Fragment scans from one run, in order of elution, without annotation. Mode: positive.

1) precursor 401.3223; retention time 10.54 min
++++ [> 50 %]	277.2099, 295.2288
+++ [15–50 %]	107.0865, 113.0903, 311.2905, 365.3178
++ [4–15 %]	259.2128, 263.8172, 297.1777, 383.9674

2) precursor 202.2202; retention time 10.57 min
++++ [> 50 %]	142.1573
+++ [15–50 %]	100.1085
++ [4–15 %]	101.1091, 129.1369, 133.9739, 143.1579, 202.2234
+ [≤ 4 %]	128.1418, 143.0993

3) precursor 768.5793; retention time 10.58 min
++++ [> 50 %]	768.5815
+++ [15–50 %]	627.5313, 766.5677
++ [4–15 %]	124.9954, 184.0764, 625.5124, 628.5253
+ [≤ 4 %]	98.9835, 626.5344, 629.5530

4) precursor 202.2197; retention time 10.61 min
++++ [> 50 %]	100.1080, 142.1575
+++ [15–50 %]	143.1585
++ [4–15 %]	128.1443, 129.1444, 142.0432
+ [≤ 4 %]	145.9991, 146.1330, 185.0339

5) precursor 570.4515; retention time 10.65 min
++++ [> 50 %]	371.2235
+++ [15–50 %]	372.2211, 553.4235, 570.4467
++ [4–15 %]	133.0980, 134.0851, 327.1925, 370.9789, 373.2313, 568.4449

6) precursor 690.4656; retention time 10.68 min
++++ [> 50 %]	690.4683
+++ [15–50 %]	688.4752
++ [4–15 %]	104.1006, 125.0088, 503.2942, 643.2345
+ [≤ 4 %]	292.1911, 549.3824, 656.4419, 685.9028

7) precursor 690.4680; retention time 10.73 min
++++ [> 50 %]	690.4652
++ [4–15 %]	104.1025, 124.9905, 688.4476
+ [≤ 4 %]	184.0756, 297.1955, 468.8727, 485.7934, 647.4672, 688.7813

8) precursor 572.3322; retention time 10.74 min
++++ [> 50 %]	371.2267, 572.3324
+++ [15–50 %]	104.0996, 124.9992, 372.2339
++ [4–15 %]	128.0512, 279.1221, 286.1175, 484.3952, 492.2515

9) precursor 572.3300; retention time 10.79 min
++++ [> 50 %]	572.3305
+++ [15–50 %]	125.0040, 371.2295
++ [4–15 %]	98.9829, 104.1034, 133.0881, 437.3253, 553.4120, 555.4234, 570.4717

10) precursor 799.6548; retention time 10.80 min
++++ [> 50 %]	799.6440
+++ [15–50 %]	125.0050, 184.0788
++ [4–15 %]	186.0667, 315.0200, 413.3786, 498.2546, 758.5524, 780.1302, 785.5665

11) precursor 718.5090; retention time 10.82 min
++++ [> 50 %]	718.5042
+++ [15–50 %]	716.4841
++ [4–15 %]	104.1051, 124.9979, 184.0725, 575.5084, 576.4981, 577.5159
+ [≤ 4 %]	95.0808, 578.5076

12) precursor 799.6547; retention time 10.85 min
++++ [> 50 %]	799.6541
+++ [15–50 %]	124.9990, 725.6909, 742.5020, 744.5352, 782.5875
++ [4–15 %]	268.0824, 401.3429, 463.2560, 743.4925

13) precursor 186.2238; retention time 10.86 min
++++ [> 50 %]	130.1640
+++ [15–50 %]	140.0097, 186.2239
++ [4–15 %]	92.8627, 131.0971, 132.0699

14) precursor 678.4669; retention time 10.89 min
++++ [> 50 %]	678.4675
+++ [15–50 %]	676.4456
++ [4–15 %]	104.1098, 124.9959, 184.0772
+ [≤ 4 %]	289.0653, 302.0225, 394.2042, 675.4861, 676.0519

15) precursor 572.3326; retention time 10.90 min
++++ [> 50 %]	572.3377
+++ [15–50 %]	104.1003, 124.9931, 371.2170, 372.2270
++ [4–15 %]	184.0804, 280.2250, 513.2485, 521.1195, 570.4590

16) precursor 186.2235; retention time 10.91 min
++++ [> 50 %]	130.1673
+++ [15–50 %]	70.2661
++ [4–15 %]	68.1898, 96.3141
+ [≤ 4 %]	131.3346

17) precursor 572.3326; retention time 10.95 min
++++ [> 50 %]	572.3289
+++ [15–50 %]	124.9964
++ [4–15 %]	184.0723, 371.2132, 371.3710, 570.3340, 570.4418
+ [≤ 4 %]	98.9896, 348.2778, 390.3292

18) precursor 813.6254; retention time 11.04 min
++++ [> 50 %]	813.6279
+++ [15–50 %]	124.9949, 184.0793, 758.5502
++ [4–15 %]	104.1076, 163.0163, 573.3491, 750.4017, 756.5508, 793.4391

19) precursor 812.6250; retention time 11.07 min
++++ [> 50 %]	812.6154
+++ [15–50 %]	184.0736
++ [4–15 %]	104.1019, 124.9976
+ [≤ 4 %]	98.9852, 572.3370, 673.5120, 673.6978, 710.2150, 756.5467

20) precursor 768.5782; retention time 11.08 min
++++ [> 50 %]	766.5699, 768.5775
++ [4–15 %]	104.1094, 124.9975, 184.0788, 627.5404, 628.5322
+ [≤ 4 %]	185.0810, 625.5183, 629.5351

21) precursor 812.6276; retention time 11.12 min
++++ [> 50 %]	812.6293
+++ [15–50 %]	184.0738
++ [4–15 %]	98.9821, 104.1359, 124.9914, 578.3806
+ [≤ 4 %]	341.3139, 661.5874, 756.5357, 807.5774

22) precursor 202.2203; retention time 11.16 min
++++ [> 50 %]	100.1091, 142.1577
+++ [15–50 %]	143.1606
++ [4–15 %]	146.1610, 185.1986

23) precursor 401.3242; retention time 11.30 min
++++ [> 50 %]	95.0769, 277.2156, 295.2214
+++ [15–50 %]	105.0668, 107.1006, 139.1063, 278.2300, 281.2442, 365.3049, 385.3398

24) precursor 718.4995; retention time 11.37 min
++++ [> 50 %]	716.4861, 718.4998
++ [4–15 %]	184.0724
+ [≤ 4 %]	98.9789, 104.1033, 125.0019, 575.5093, 577.4827, 701.4923, 715.4843

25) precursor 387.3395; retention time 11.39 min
++++ [> 50 %]	282.2629, 299.2541
+++ [15–50 %]	97.0596, 111.0450, 119.0793, 129.0501, 147.0631, 157.1342, 314.3094, 365.8644

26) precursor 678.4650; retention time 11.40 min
++++ [> 50 %]	678.4675
+++ [15–50 %]	676.4504
++ [4–15 %]	98.9729, 104.1080, 675.5019
+ [≤ 4 %]	124.9939, 143.0130, 349.2583, 405.4288, 533.3195

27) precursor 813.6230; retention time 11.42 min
++++ [> 50 %]	813.6237
++ [4–15 %]	124.9950, 184.1066, 279.9154, 402.3661, 507.3675, 620.4950, 758.5558, 797.6337, 808.5670

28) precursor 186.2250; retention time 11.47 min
++++ [> 50 %]	130.1471
+++ [15–50 %]	131.1567, 131.9506, 155.8008
++ [4–15 %]	132.0630

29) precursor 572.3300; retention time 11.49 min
++++ [> 50 %]	124.9987, 572.3323
++ [4–15 %]	98.9803, 104.1162, 286.1111, 367.3226, 371.2230, 372.2277, 433.3260, 435.3000

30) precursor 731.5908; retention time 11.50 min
++++ [> 50 %]	124.9973, 184.0820, 717.4821, 728.4812, 729.5382
+++ [15–50 %]	337.2599, 392.2767, 712.5354, 715.4776, 718.4800

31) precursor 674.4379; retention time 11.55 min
++++ [> 50 %]	674.4366
+++ [15–50 %]	125.0023
++ [4–15 %]	104.1021, 285.2754, 459.2920, 533.3768, 611.4824, 613.3256, 630.4282, 672.4891

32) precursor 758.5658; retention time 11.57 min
++++ [> 50 %]	758.5658
+++ [15–50 %]	756.5468
++ [4–15 %]	124.9974, 184.0776
+ [≤ 4 %]	98.9787, 104.1023, 143.0107, 185.0841, 617.5275, 755.6482

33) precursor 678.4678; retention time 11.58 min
++++ [> 50 %]	678.4655
+++ [15–50 %]	676.4547
++ [4–15 %]	675.4420
+ [≤ 4 %]	98.9876, 115.0691, 125.0009, 143.0083, 439.3286, 659.4228, 661.4299

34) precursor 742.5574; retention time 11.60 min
++++ [> 50 %]	742.5491
+++ [15–50 %]	184.0809, 740.4909
++ [4–15 %]	124.9995, 146.9803, 601.4962, 603.5581, 604.5207, 648.3915, 681.3958

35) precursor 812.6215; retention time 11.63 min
++++ [> 50 %]	812.6268
++ [4–15 %]	98.9791, 124.9947, 184.0750, 313.7219, 525.3530, 572.3165, 683.9001
+ [≤ 4 %]	107.0780, 756.5430

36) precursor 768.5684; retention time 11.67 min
++++ [> 50 %]	768.5762
+++ [15–50 %]	184.0725, 627.5347, 628.5392, 766.5645
++ [4–15 %]	98.9789, 104.1020, 124.9949
+ [≤ 4 %]	310.3003, 629.5195

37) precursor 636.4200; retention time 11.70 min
++++ [> 50 %]	636.4269
+++ [15–50 %]	124.9981, 619.3904, 634.4205
++ [4–15 %]	104.0965, 309.2034, 359.2297, 382.3565, 419.2628, 557.4172

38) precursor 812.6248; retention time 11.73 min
++++ [> 50 %]	812.6191
++ [4–15 %]	104.1015, 125.0077, 184.0775, 578.3773, 758.5641
+ [≤ 4 %]	297.2755, 365.2952, 474.3633, 716.5330

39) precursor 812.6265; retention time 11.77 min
++++ [> 50 %]	812.6255
+++ [15–50 %]	124.9951, 184.0770
++ [4–15 %]	98.9793, 104.1053, 311.3083, 572.3309, 756.4774, 758.5510, 796.5135

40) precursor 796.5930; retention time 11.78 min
++++ [> 50 %]	104.1029, 115.0736, 258.1486, 287.1838, 302.1916, 467.2943, 739.4960, 781.5462, 785.6187, 787.6754

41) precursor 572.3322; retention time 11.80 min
++++ [> 50 %]	572.3287
+++ [15–50 %]	125.0006, 570.4440
++ [4–15 %]	86.0861, 98.9798, 184.0876, 283.1751, 299.1402, 371.2350, 397.2897

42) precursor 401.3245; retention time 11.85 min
++++ [> 50 %]	95.0784, 295.2246, 365.3116
+++ [15–50 %]	113.0978, 133.1024, 139.1212, 261.2215, 277.2163, 278.2341, 299.2521

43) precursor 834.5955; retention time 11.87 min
++++ [> 50 %]	834.5891
++ [4–15 %]	163.0317, 285.0150, 341.0211, 356.0623, 417.2459, 470.3392, 552.5154, 757.0674, 800.3853

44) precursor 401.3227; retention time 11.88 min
++++ [> 50 %]	295.2193
+++ [15–50 %]	100.1032, 101.0893, 119.0821, 279.2328, 281.2228, 296.2365, 347.2765, 365.2966, 383.3210

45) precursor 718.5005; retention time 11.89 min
++++ [> 50 %]	716.4902, 718.5033
++ [4–15 %]	104.1127, 184.0811, 504.2986, 673.4637, 699.4442, 701.4493, 702.4559, 703.4651

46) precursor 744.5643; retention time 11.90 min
++++ [> 50 %]	744.5659
+++ [15–50 %]	742.5372
++ [4–15 %]	184.0717, 601.5255, 658.4553, 659.4026, 727.5574, 728.5468, 729.5793
+ [≤ 4 %]	548.3413

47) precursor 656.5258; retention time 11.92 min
++++ [> 50 %]	639.5008, 640.5052, 656.5250
+++ [15–50 %]	313.3073, 415.2556, 459.2858
++ [4–15 %]	353.2067, 357.3272, 460.3089, 595.4601

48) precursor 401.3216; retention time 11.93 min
++++ [> 50 %]	121.0902, 277.2289, 295.2204, 365.3232, 399.2976
+++ [15–50 %]	107.0745, 132.0678, 142.1783, 260.2142, 366.3143

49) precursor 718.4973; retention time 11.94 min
++++ [> 50 %]	716.4951
+++ [15–50 %]	124.9965, 503.2913, 703.4741
++ [4–15 %]	184.0863, 464.3857, 619.3719, 700.4353, 701.4467, 702.4971

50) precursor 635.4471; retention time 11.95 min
++++ [> 50 %]	299.1400, 300.1424
+++ [15–50 %]	124.9999, 283.1044, 337.2356, 436.2913, 464.1526, 582.2513, 599.2308, 633.4510

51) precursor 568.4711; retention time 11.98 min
++++ [> 50 %]	371.2245, 551.4513
+++ [15–50 %]	133.0791, 283.1745, 327.2057
++ [4–15 %]	131.0707, 313.3245, 328.2028, 552.4363, 553.4434

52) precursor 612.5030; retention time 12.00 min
++++ [> 50 %]	299.0677, 355.0633, 415.2516, 582.2375, 595.4710, 612.4969
+++ [15–50 %]	303.1226, 356.0742, 577.4832, 610.1896

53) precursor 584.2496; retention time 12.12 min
++++ [> 50 %]	299.1393
+++ [15–50 %]	286.1284, 300.1424, 584.2560
++ [4–15 %]	255.1092, 271.1388, 282.1020, 285.1193
+ [≤ 4 %]	284.1126, 582.2473

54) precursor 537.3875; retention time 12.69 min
++++ [> 50 %]	277.2092, 286.1038, 504.3889
+++ [15–50 %]	499.8197, 534.1111, 534.2300, 534.6496, 535.3137, 535.7068

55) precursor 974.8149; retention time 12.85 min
++++ [> 50 %]	430.9133
+++ [15–50 %]	431.9194
++ [4–15 %]	158.9598, 432.9229, 702.8461, 703.8909
+ [≤ 4 %]	294.9583, 431.2286, 432.0642, 703.1094

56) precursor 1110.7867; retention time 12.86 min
++++ [> 50 %]	430.9125, 838.8383
+++ [15–50 %]	566.8900, 702.8608
++ [4–15 %]	158.9633, 294.9362, 431.9085, 839.8405, 974.8273
+ [≤ 4 %]	567.8875

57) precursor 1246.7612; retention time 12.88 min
++++ [> 50 %]	430.9129, 974.8093
+++ [15–50 %]	158.9619, 702.8610, 838.8386
++ [4–15 %]	294.9423, 566.8900, 839.8336, 975.8198, 1110.7762

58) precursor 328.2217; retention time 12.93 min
++++ [> 50 %]	328.2251
+++ [15–50 %]	98.0930, 105.0312
++ [4–15 %]	106.0348, 115.0656, 287.2186
+ [≤ 4 %]	98.0138, 326.3652

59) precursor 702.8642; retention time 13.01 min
++++ [> 50 %]	430.9141
++ [4–15 %]	158.9649, 294.9376, 431.9101, 432.9123

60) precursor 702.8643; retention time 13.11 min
++++ [> 50 %]	430.9130
+++ [15–50 %]	294.9407
++ [4–15 %]	158.9614, 431.9160

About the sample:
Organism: Homo sapiens
MS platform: micrOTOF-Q II
Study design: Metabolomics and lipidomics of cells infected with SARS-CoV-2 to find biomarkers of the inflammatory condition.
Method: HPLC-MS, micrOTOF-Q II
Project: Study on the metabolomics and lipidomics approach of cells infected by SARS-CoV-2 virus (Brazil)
